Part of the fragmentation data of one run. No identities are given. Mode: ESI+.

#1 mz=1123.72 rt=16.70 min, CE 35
{994.60, 0.08}
{995.63, 0.04}
{1037.62, 0.03}
{1065.68, 1.00}
{1066.62, 0.61}
{1067.74, 0.20}
{1105.64, 0.23}
{1106.72, 0.15}
{1107.68, 0.07}

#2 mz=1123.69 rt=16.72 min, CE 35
{863.39, 0.03}
{994.60, 0.06}
{995.59, 0.04}
{1037.57, 0.04}
{1065.61, 1.00}
{1066.61, 0.59}
{1067.63, 0.17}
{1105.71, 0.22}
{1106.68, 0.16}
{1107.75, 0.04}

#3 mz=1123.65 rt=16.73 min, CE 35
{994.63, 0.06}
{995.57, 0.04}
{1037.64, 0.04}
{1038.57, 0.03}
{1065.61, 1.00}
{1066.61, 0.62}
{1067.62, 0.20}
{1095.59, 0.04}
{1105.63, 0.24}
{1106.65, 0.14}
{1107.68, 0.05}

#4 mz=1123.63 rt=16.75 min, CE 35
{994.60, 0.07}
{995.59, 0.04}
{1065.62, 1.00}
{1066.62, 0.56}
{1067.74, 0.17}
{1095.59, 0.04}
{1105.66, 0.20}
{1106.65, 0.13}
{1107.65, 0.05}

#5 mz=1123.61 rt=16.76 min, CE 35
{994.62, 0.08}
{995.58, 0.03}
{1037.61, 0.04}
{1065.59, 1.00}
{1066.61, 0.61}
{1067.71, 0.18}
{1105.68, 0.24}
{1106.66, 0.15}
{1107.73, 0.05}

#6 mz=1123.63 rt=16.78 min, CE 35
{994.65, 0.08}
{1065.60, 1.00}
{1066.61, 0.62}
{1067.70, 0.18}
{1095.77, 0.04}
{1105.66, 0.23}
{1106.70, 0.13}
{1107.72, 0.04}

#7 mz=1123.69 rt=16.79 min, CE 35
{863.41, 0.03}
{994.66, 0.07}
{995.66, 0.05}
{1065.67, 1.00}
{1066.65, 0.59}
{1067.67, 0.19}
{1095.59, 0.04}
{1105.68, 0.22}
{1106.67, 0.15}
{1107.68, 0.04}

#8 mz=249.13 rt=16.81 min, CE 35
{101.03, 0.06}
{114.91, 0.32}
{117.08, 0.13}
{172.98, 1.00}
{174.09, 0.04}
{174.89, 0.06}
{230.05, 0.04}
{231.07, 0.06}

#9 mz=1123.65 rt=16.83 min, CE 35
{994.54, 0.07}
{995.65, 0.05}
{1065.62, 1.00}
{1066.66, 0.64}
{1067.75, 0.18}
{1095.58, 0.04}
{1105.60, 0.24}
{1106.67, 0.16}
{1107.82, 0.05}

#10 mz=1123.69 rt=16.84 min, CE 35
{994.66, 0.06}
{995.51, 0.04}
{1037.66, 0.03}
{1038.63, 0.03}
{1065.63, 1.00}
{1066.60, 0.64}
{1067.72, 0.19}
{1105.69, 0.24}
{1106.67, 0.14}
{1107.62, 0.05}

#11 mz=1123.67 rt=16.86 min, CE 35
{994.53, 0.07}
{995.59, 0.04}
{1037.67, 0.04}
{1038.66, 0.03}
{1065.58, 1.00}
{1066.62, 0.65}
{1067.65, 0.22}
{1105.67, 0.23}
{1106.67, 0.16}
{1107.65, 0.04}

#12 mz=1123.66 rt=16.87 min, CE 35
{863.55, 0.04}
{994.55, 0.05}
{995.59, 0.04}
{1065.58, 1.00}
{1066.62, 0.61}
{1067.73, 0.21}
{1095.64, 0.04}
{1105.68, 0.26}
{1106.71, 0.14}
{1107.81, 0.05}

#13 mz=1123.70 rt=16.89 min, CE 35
{994.62, 0.08}
{995.63, 0.04}
{1037.64, 0.03}
{1065.67, 1.00}
{1066.66, 0.63}
{1067.62, 0.20}
{1105.69, 0.24}
{1106.68, 0.15}
{1107.69, 0.05}

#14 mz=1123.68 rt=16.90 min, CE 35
{863.57, 0.03}
{994.53, 0.09}
{995.55, 0.07}
{1037.63, 0.04}
{1038.73, 0.03}
{1065.58, 1.00}
{1066.64, 0.64}
{1067.63, 0.21}
{1095.69, 0.04}
{1105.65, 0.25}
{1106.67, 0.18}
{1107.78, 0.05}

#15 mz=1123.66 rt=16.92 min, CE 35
{994.61, 0.07}
{995.57, 0.04}
{1037.61, 0.03}
{1065.62, 1.00}
{1066.64, 0.54}
{1067.67, 0.19}
{1105.64, 0.20}
{1106.67, 0.15}
{1107.74, 0.06}

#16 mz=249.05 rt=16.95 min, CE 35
{101.02, 0.06}
{114.94, 0.36}
{117.10, 0.10}
{172.94, 1.00}
{174.15, 0.04}
{175.00, 0.06}
{231.08, 0.06}

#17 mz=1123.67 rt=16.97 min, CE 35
{994.55, 0.07}
{995.64, 0.06}
{1037.70, 0.03}
{1065.65, 1.00}
{1066.66, 0.57}
{1067.69, 0.18}
{1105.65, 0.20}
{1106.73, 0.17}
{1107.86, 0.05}

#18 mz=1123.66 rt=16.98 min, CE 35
{994.55, 0.07}
{995.59, 0.04}
{1037.69, 0.03}
{1065.65, 1.00}
{1066.64, 0.58}
{1067.67, 0.20}
{1105.67, 0.24}
{1106.65, 0.14}
{1107.79, 0.06}

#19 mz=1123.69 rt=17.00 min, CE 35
{863.40, 0.03}
{994.56, 0.09}
{995.61, 0.04}
{1037.59, 0.03}
{1065.68, 1.00}
{1066.64, 0.60}
{1067.65, 0.21}
{1095.60, 0.04}
{1105.64, 0.22}
{1106.66, 0.17}
{1107.64, 0.06}

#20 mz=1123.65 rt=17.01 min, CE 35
{994.69, 0.07}
{995.61, 0.05}
{1037.60, 0.03}
{1065.67, 1.00}
{1066.66, 0.61}
{1067.67, 0.17}
{1095.51, 0.03}
{1105.69, 0.24}
{1106.68, 0.16}
{1107.68, 0.05}

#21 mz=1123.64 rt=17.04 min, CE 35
{994.56, 0.07}
{995.62, 0.04}
{1065.69, 1.00}
{1066.65, 0.58}
{1067.63, 0.20}
{1105.64, 0.23}
{1106.65, 0.14}
{1107.70, 0.05}

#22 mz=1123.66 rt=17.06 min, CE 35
{994.55, 0.07}
{995.64, 0.05}
{1037.58, 0.03}
{1065.60, 1.00}
{1066.63, 0.68}
{1067.67, 0.18}
{1095.68, 0.04}
{1105.69, 0.23}
{1106.63, 0.15}
{1107.57, 0.06}

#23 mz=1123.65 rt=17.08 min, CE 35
{863.35, 0.03}
{994.56, 0.08}
{995.61, 0.04}
{1037.70, 0.03}
{1065.58, 1.00}
{1066.68, 0.56}
{1067.76, 0.17}
{1095.61, 0.03}
{1105.67, 0.24}
{1106.66, 0.14}
{1107.72, 0.04}

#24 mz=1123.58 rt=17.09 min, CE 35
{994.61, 0.08}
{995.61, 0.04}
{1037.69, 0.04}
{1065.58, 1.00}
{1066.61, 0.69}
{1067.72, 0.18}
{1105.65, 0.21}
{1106.64, 0.17}
{1107.61, 0.06}

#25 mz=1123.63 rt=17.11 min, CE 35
{994.62, 0.08}
{995.62, 0.04}
{1037.60, 0.04}
{1065.65, 1.00}
{1066.68, 0.66}
{1067.70, 0.16}
{1095.54, 0.04}
{1105.68, 0.24}
{1106.69, 0.16}
{1107.82, 0.05}

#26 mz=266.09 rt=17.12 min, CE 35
{144.94, 0.04}
{162.90, 0.12}
{180.02, 0.26}
{247.43, 0.04}
{248.29, 0.36}
{249.19, 1.00}

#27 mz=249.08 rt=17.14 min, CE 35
{101.04, 0.05}
{114.95, 0.34}
{116.98, 0.12}
{173.01, 1.00}
{174.23, 0.04}
{175.16, 0.06}
{231.08, 0.04}

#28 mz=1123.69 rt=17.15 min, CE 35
{994.55, 0.07}
{995.61, 0.04}
{1065.64, 1.00}
{1066.62, 0.57}
{1067.72, 0.20}
{1095.68, 0.03}
{1105.64, 0.24}
{1106.68, 0.11}
{1107.67, 0.05}

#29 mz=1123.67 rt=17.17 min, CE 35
{994.59, 0.07}
{995.57, 0.04}
{1037.68, 0.03}
{1065.67, 1.00}
{1066.64, 0.60}
{1067.67, 0.16}
{1095.61, 0.03}
{1105.61, 0.22}
{1106.64, 0.15}
{1107.66, 0.05}

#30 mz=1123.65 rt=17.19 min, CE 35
{994.61, 0.08}
{995.72, 0.05}
{1037.74, 0.03}
{1065.65, 1.00}
{1066.64, 0.66}
{1067.76, 0.19}
{1095.60, 0.04}
{1105.73, 0.24}
{1106.73, 0.15}
{1107.77, 0.05}

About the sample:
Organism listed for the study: Lotus japonicus
Mass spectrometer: LTQ-FT (Thermo Fisher Scientific)
Run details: ecotype: MG-20; tissue: flower; organism: Lotus japonicus
Project: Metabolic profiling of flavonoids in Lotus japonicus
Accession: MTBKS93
